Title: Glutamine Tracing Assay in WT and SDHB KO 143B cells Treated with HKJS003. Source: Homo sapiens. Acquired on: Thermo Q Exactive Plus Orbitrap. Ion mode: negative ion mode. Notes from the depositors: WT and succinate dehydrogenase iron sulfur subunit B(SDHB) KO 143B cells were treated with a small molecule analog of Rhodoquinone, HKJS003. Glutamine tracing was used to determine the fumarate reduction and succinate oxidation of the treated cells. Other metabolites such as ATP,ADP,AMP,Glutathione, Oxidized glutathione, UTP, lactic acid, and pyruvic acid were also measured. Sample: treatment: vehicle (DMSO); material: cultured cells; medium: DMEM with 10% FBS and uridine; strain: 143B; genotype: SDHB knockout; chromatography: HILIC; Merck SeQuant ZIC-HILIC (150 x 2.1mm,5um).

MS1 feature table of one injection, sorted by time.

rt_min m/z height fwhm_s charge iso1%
11.80 401.993 1.3e5 38 - -
11.80 160.892 6.3e4 65 - -
11.80 219.088 6.1e4 16 - -
11.80 97.003 5.8e4 19 - -
11.80 117.045 5.6e4 30 - -
11.80 207.088 5.4e4 32 - -
11.80 108.032 5.3e4 7 - -
11.80 201.089 5.1e4 22 - -
11.80 95.060 5.0e4 13 - -
11.80 206.068 4.9e4 10 - -
11.83 188.094 6.9e4 51 - -
11.83 190.062 6.9e4 19 - -
11.83 164.065 6.4e4 23 - -
11.83 212.057 6.1e4 20 - -
11.83 167.057 6.0e4 19 - -
11.83 187.073 5.7e4 6 - -
11.83 167.045 4.8e4 7 - -
11.85 112.936 8.4e4 41 - -
11.85 127.039 6.4e4 20 - -
11.85 169.086 5.6e4 75 - -
11.85 172.070 5.6e4 7 - -
11.87 601.011 1.8e5 12 1 18
11.87 274.873 1.3e5 20 - -
11.87 524.975 1.1e5 17 - -
11.87 162.893 8.8e4 165 - -
11.87 159.893 7.5e4 38 - -
11.87 156.894 5.9e4 61 - -
11.88 521.984 1.5e5 17 - -
11.90 522.981 8.2e4 17 1 20
11.90 622.993 8.1e4 13 - -
11.90 525.973 7.3e4 20 - -
11.90 158.054 6.4e4 20 - -
11.90 194.902 5.6e4 7 - -
11.92 155.036 9.2e4 48 - -
11.92 197.895 5.5e4 16 - -
11.95 133.065 6.3e4 45 - -
11.97 140.034 4.8e4 9 - -
11.99 219.088 6.1e4 13 - -
11.99 125.023 5.2e4 9 - -
12.02 216.853 2.0e5 29 - -
12.02 117.020 1.5e5 9 - -
12.02 294.831 9.6e4 25 - -
12.02 92.032 5.6e4 7 - -
12.02 146.046 5.4e4 26 - -
12.02 123.038 5.4e4 10 - -
12.02 95.060 5.0e4 17 - -
12.02 197.083 4.9e4 20 - -
12.04 168.041 5.3e4 13 - -
12.07 118.950 1.2e5 84 - -
12.07 161.913 5.8e4 45 - -
12.07 116.079 5.0e4 10 - -
12.09 350.861 8.2e4 32 - -
12.09 224.916 6.9e4 42 - -
12.09 196.928 5.6e4 67 - -
12.12 136.961 7.8e4 80 - -
12.12 136.949 6.1e4 46 - -
12.12 196.910 6.0e4 36 - -
12.12 238.910 5.4e4 71 - -
12.16 91.930 6.5e4 59 - -
12.16 260.893 6.0e4 26 - -
12.16 485.200 5.4e4 19 1 20
12.19 117.020 1.5e5 6 - -
12.19 118.004 5.4e4 6 - -
12.19 217.084 4.8e4 6 - -
12.21 117.045 6.9e4 9 - -
12.21 119.035 5.4e4 19 - -
12.21 122.966 5.2e4 36 - -
12.21 136.014 5.1e4 13 - -
12.24 198.917 5.0e4 33 - -
12.31 118.004 5.8e4 6 - -
12.31 287.039 5.5e4 16 - -
12.33 192.077 7.3e4 13 - -
12.33 180.041 6.0e4 17 - -
12.33 92.928 5.0e4 27 - -
12.33 160.070 4.9e4 14 - -
12.36 265.057 2.0e5 17 - -
12.36 146.965 6.6e4 22 - -
12.36 173.957 4.9e4 6 - -
12.38 185.090 1.3e5 20 - -
12.38 313.186 9.5e4 14 1 13
12.38 319.064 7.7e4 13 - -
12.38 115.920 7.5e4 50 - -
12.38 170.996 7.1e4 80 - -
12.38 101.018 5.8e4 55 - -
12.38 203.088 5.0e4 10 - -
12.40 88.003 6.5e4 140 - -
12.40 136.990 6.2e4 87 - -
12.45 117.020 1.6e5 6 - -
12.45 107.037 1.1e5 10 - -
12.45 172.070 7.1e4 14 - -
12.45 197.083 6.7e4 45 - -
12.45 94.040 6.6e4 68 - -
12.45 168.041 6.6e4 25 - -
12.45 201.089 5.9e4 40 - -
12.45 212.057 5.8e4 29 - -
12.45 192.077 5.7e4 10 - -
12.45 231.100 5.7e4 13 - -
12.45 93.045 5.6e4 19 - -
12.45 135.038 5.2e4 12 - -
12.46 462.005 6.1e4 16 - -
12.48 131.083 1.8e5 30 - -
12.48 309.076 9.8e4 11 - -
12.48 241.055 6.5e4 12 - -
12.48 144.019 5.9e4 26 - -
12.48 308.073 5.8e4 10 - -
12.48 221.068 5.3e4 16 - -
12.48 119.035 5.3e4 7 - -
12.48 347.062 5.3e4 12 - -
12.48 173.008 5.1e4 6 - -
12.48 169.123 5.1e4 55 - -
12.48 167.045 5.1e4 19 - -
12.48 109.003 5.0e4 12 - -
12.48 328.083 1.3e5 11 - -
12.48 245.068 7.9e4 11 1 15
12.50 419.988 3.7e5 10 1 20
12.50 110.024 3.7e5 14 - -
12.50 330.089 3.6e5 9 1 21
12.50 342.045 3.4e5 13 1 13
12.50 311.083 2.3e5 10 - -
12.50 305.063 7.6e4 12 - -
12.50 441.944 6.1e4 10 - -
12.50 303.049 6.0e4 10 - -
12.50 445.942 5.9e4 12 - -
12.50 310.080 5.7e4 9 - -
12.50 140.071 5.6e4 48 - -
12.50 116.042 5.2e4 50 - -
12.50 72.992 5.1e4 16 - -
12.50 425.006 4.8e4 10 - -
12.51 327.087 2.3e5 10 - -
12.51 323.073 1.7e5 11 - -
12.51 328.090 1.2e5 9 - -
12.51 440.022 8.9e4 13 1 12
12.51 444.943 5.5e4 12 - -
12.52 307.069 2.9e5 10 - -
12.52 324.077 2.4e5 10 - -
12.52 308.066 2.0e5 9 1 11
12.52 216.051 1.4e5 13 - -
12.52 312.079 1.3e5 11 1 19
12.52 306.066 1.1e5 10 - -
12.52 447.943 8.8e4 12 - -
12.52 364.027 7.6e4 12 1 11
12.52 310.072 6.9e4 9 - -
12.52 284.042 5.7e4 10 - -
12.52 324.069 5.5e4 9 - -
12.55 117.020 1.6e5 6 - -
12.55 84.019 9.9e4 35 - -
12.55 235.953 9.6e4 65 - -
12.55 159.527 9.5e4 13 - -
12.55 220.084 6.3e4 13 - -
12.55 212.057 6.2e4 10 - -
12.55 118.004 5.7e4 16 - -
12.55 146.046 5.4e4 10 - -
12.57 87.019 7.2e4 100 - -
12.57 101.034 7.0e4 90 - -
12.57 216.853 6.7e4 20 - -
12.57 215.057 5.3e4 6 - -
12.67 133.065 6.7e4 14 - -
12.67 207.088 6.2e4 10 - -
12.69 84.027 5.7e4 13 - -
12.69 120.971 5.1e4 10 - -
12.69 87.039 4.9e4 7 - -
12.72 156.894 5.0e4 6 - -
12.74 161.913 6.9e4 16 - -
12.74 150.001 4.9e4 20 - -
12.81 92.032 5.9e4 43 - -
12.84 117.020 2.5e5 9 - -
12.84 176.082 1.5e5 74 - -
12.84 119.035 9.6e4 14 - -
12.84 218.104 9.5e4 59 - -
12.84 132.039 9.4e4 85 - -
12.84 182.047 9.2e4 87 - -
12.84 192.077 9.0e4 58 - -
12.84 212.057 8.3e4 19 - -
12.84 146.046 7.6e4 20 - -
12.84 164.057 7.4e4 14 - -
12.84 180.041 7.4e4 7 - -
12.84 215.068 7.2e4 19 - -
12.84 123.038 7.1e4 12 - -
12.84 176.065 7.1e4 10 - -
12.84 164.065 6.9e4 30 - -
12.84 144.019 6.7e4 12 - -
12.84 229.073 6.5e4 4 - -
12.84 168.041 6.4e4 13 - -
12.84 106.036 6.3e4 12 - -
12.84 178.073 6.1e4 9 - -
12.84 186.067 6.0e4 16 - -
12.84 215.057 5.7e4 10 - -
12.84 239.069 5.7e4 4 - -
12.84 167.045 5.4e4 13 - -
12.84 249.090 5.3e4 12 - -
12.84 238.085 5.1e4 4 - -
12.86 84.027 7.4e4 6 - -
12.86 97.003 7.1e4 30 - -
12.86 109.003 6.0e4 6 - -
12.86 160.892 5.5e4 16 - -
12.86 96.044 5.3e4 37 - -
12.86 156.041 4.8e4 9 - -
12.88 131.082 3.4e5 22 - -
12.88 195.086 1.7e5 23 - -
12.88 87.019 6.6e4 16 - -
